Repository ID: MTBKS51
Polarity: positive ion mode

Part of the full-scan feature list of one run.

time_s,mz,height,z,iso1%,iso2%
353,252.105,1.2e2,-,-,-
354,422.120,1.5e2,-,-,-
354,218.101,1.4e2,-,-,-
354,875.276,1.1e2,1,49,-
354,877.286,5.3e1,-,-,-
354,502.076,4.6e1,-,-,-
355,454.081,4.8e1,-,-,-
355,536.038,4.5e1,-,-,-
355,414.154,9.4e1,1,23,-
355,111.981,3.5e1,-,-,-
356,434.070,8.9e1,-,-,-
356,516.065,5.2e1,-,-,-
356,380.156,3.3e1,-,-,-
357,585.259,5.8e1,1,44,-
357,591.261,3.2e1,-,-,-
357,647.271,7.4e1,-,-,-
357,573.267,6.4e1,-,-,-
358,420.143,3.4e1,-,-,-
358,617.245,3.2e1,-,-,-
358,647.260,5.8e1,-,-,-
359,369.111,5.3e1,-,-,-
361,636.266,6.4e1,1,30,-
362,635.266,1.5e2,-,-,-
363,141.957,8.7e1,1,15,-
365,663.262,4.7e1,1,46,-
369,575.167,3.6e1,-,-,-
372,112.014,4.2e1,-,-,-
372,115.965,3.7e1,-,-,-
376,596.119,3.4e1,-,-,-
377,335.055,3.6e1,-,-,-
377,158.001,1.2e2,-,-,-
377,111.983,4.3e1,-,-,-
377,575.177,3.5e1,-,-,-
379,596.107,6.5e1,-,-,-
380,191.141,5.5e1,-,-,-
380,597.118,5.0e1,-,-,-
382,186.955,8.8e1,-,-,-
382,596.118,5.9e1,-,-,-
382,110.017,4.9e1,-,-,-
382,677.277,8.2e1,-,-,-
383,525.192,7.7e1,-,-,-
383,661.281,3.4e1,-,-,-
384,182.970,3.6e1,-,-,-
387,369.115,3.8e1,-,-,-
389,154.989,5.6e1,-,-,-
390,182.974,4.2e1,-,-,-
394,111.982,5.0e1,-,-,-
398,154.984,4.4e1,-,-,-
399,603.270,4.2e1,-,-,-
399,679.255,4.2e1,-,-,-
400,586.270,3.7e1,-,-,-
401,663.260,5.7e1,-,-,-
402,149.952,3.5e1,-,-,-
403,585.266,7.1e1,-,-,-
403,649.279,4.0e1,-,-,-
407,585.257,5.8e1,-,-,-
410,182.969,4.2e1,-,-,-
411,102.013,5.0e1,-,-,-
411,112.015,4.8e1,-,-,-
411,602.305,3.6e1,-,-,-
414,130.007,8.1e1,-,-,-
416,154.990,4.8e1,-,-,-
416,102.012,4.8e1,-,-,-
419,169.976,3.9e1,-,-,-
423,149.952,4.3e1,-,-,-
425,169.973,3.2e1,-,-,-
425,141.958,9.3e1,-,-,-
426,112.962,3.4e1,-,-,-
426,188.198,3.2e1,-,-,-
426,102.017,4.0e1,-,-,-
427,154.986,5.9e1,-,-,-
427,201.046,1.0e2,-,-,-
429,600.286,5.6e1,-,-,-
430,130.966,1.3e2,-,-,-
432,154.990,4.7e1,-,-,-
432,115.964,3.2e1,-,-,-
438,600.289,3.6e1,-,-,-
445,182.970,4.4e1,-,-,-
447,159.964,3.7e1,-,-,-
450,141.958,7.5e1,-,-,-
453,154.989,4.8e1,-,-,-
453,169.976,3.7e1,-,-,-
454,182.974,3.9e1,-,-,-
460,182.970,4.7e1,-,-,-
464,149.954,4.6e1,-,-,-
465,141.958,7.3e1,1,14,-
465,102.012,5.5e1,-,-,-
466,111.983,5.1e1,-,-,-
466,149.951,3.5e1,-,-,-
468,186.955,1.0e2,-,-,-
468,154.988,5.2e1,-,-,-
469,156.967,3.6e1,-,-,-
471,130.007,8.3e1,-,-,-
471,154.992,4.3e1,-,-,-
471,169.976,3.3e1,1,18,-
474,128.950,1.1e2,-,-,-
474,159.964,3.7e1,-,-,-
476,518.108,3.9e1,1,51,-
477,482.217,5.3e1,-,-,-
477,335.056,4.5e1,-,-,-
477,317.044,3.5e1,-,-,-
478,518.103,4.6e1,-,-,-
486,482.218,4.5e1,-,-,-
486,335.061,3.4e1,-,-,-
488,169.976,3.6e1,-,-,-
490,115.964,3.4e1,-,-,-
492,228.193,5.8e1,-,-,-
492,171.991,3.2e1,-,-,-
493,111.982,4.9e1,-,-,-
493,154.987,5.6e1,-,-,-
494,186.956,1.0e2,-,-,-
497,141.958,9.4e1,-,-,-
500,102.013,4.7e1,-,-,-
500,228.193,4.2e1,-,-,-
504,156.972,3.3e1,-,-,-
505,111.982,4.8e1,-,-,-
506,102.015,5.9e1,-,-,-
510,149.953,5.6e1,-,-,-
510,111.984,4.5e1,-,-,-
511,169.976,3.5e1,-,-,-
512,182.965,3.7e1,-,-,-
516,111.982,3.8e1,-,-,-
516,156.973,3.2e1,-,-,-
520,154.986,4.7e1,-,-,-
520,156.966,3.7e1,-,-,-
524,141.961,6.7e1,-,-,-
528,141.958,6.7e1,-,-,-
528,111.981,4.7e1,-,-,-
530,301.284,3.3e1,-,-,-
531,130.007,7.9e1,-,-,-
531,102.013,4.7e1,-,-,-
533,141.957,7.3e1,-,-,-
533,169.976,3.8e1,-,-,-
533,488.261,4.1e1,-,-,-
533,102.507,3.4e1,-,-,-
534,369.165,5.0e1,-,-,-
534,121.064,1.1e2,-,-,-
534,267.120,1.1e2,-,-,-
534,466.222,7.8e1,1,41,-
535,486.091,8.0e1,-,-,-
535,419.222,7.7e1,-,-,-
535,790.372,1.1e2,1,65,-
535,474.243,9.9e1,1,49,-
535,409.157,6.4e1,-,-,-
535,281.097,5.2e1,-,-,-
535,433.233,4.0e1,-,-,-
536,425.129,6.0e1,1,31,-
537,432.234,1.2e2,-,-,-
541,425.133,4.9e1,-,-,-
547,389.185,5.6e1,-,-,-
547,102.012,3.6e1,-,-,-
547,409.156,5.7e1,-,-,-
548,154.986,5.0e1,-,-,-
548,169.974,3.5e1,-,-,-
548,171.989,3.3e1,-,-,-
550,419.219,6.4e1,-,-,-
550,389.179,4.5e1,-,-,-
551,139.987,3.3e1,-,-,-
552,288.289,4.6e1,-,-,-
552,486.101,3.2e1,-,-,-
553,369.168,3.2e1,-,-,-
554,432.232,8.5e1,-,-,-
555,154.991,5.4e1,-,-,-
555,111.984,4.3e1,-,-,-
555,141.959,7.4e1,-,-,-
555,151.952,3.3e1,-,-,-
556,169.976,3.4e1,-,-,-
557,474.241,6.8e1,-,-,-
557,102.015,4.3e1,-,-,-
557,242.280,3.7e1,-,-,-
561,419.220,6.0e1,-,-,-
561,389.184,3.8e1,-,-,-
564,102.012,3.2e1,-,-,-
564,111.983,4.3e1,-,-,-
565,474.245,6.5e1,-,-,-
566,409.157,5.2e1,-,-,-
566,169.977,3.5e1,-,-,-
566,404.197,6.4e1,-,-,-
567,409.163,3.3e1,-,-,-
569,128.951,8.4e1,-,-,-
569,154.989,4.3e1,-,-,-
569,151.951,3.4e1,-,-,-
569,153.952,3.3e1,-,-,-
571,141.956,5.0e1,-,-,-
572,182.972,4.4e1,-,-,-
575,102.013,3.5e1,-,-,-
576,154.990,4.3e1,-,-,-
576,130.966,9.5e1,-,-,-
577,149.953,6.1e1,-,-,-
578,159.965,3.2e1,-,-,-
581,171.986,3.4e1,-,-,-
585,182.974,4.5e1,-,-,-
585,139.987,3.7e1,-,-,-
589,102.013,4.1e1,-,-,-
589,151.948,3.6e1,-,-,-
589,184.988,3.2e1,-,-,-
590,128.951,8.1e1,-,-,-
590,115.966,3.3e1,-,-,-
591,115.966,3.3e1,-,-,-
591,151.952,3.9e1,-,-,-
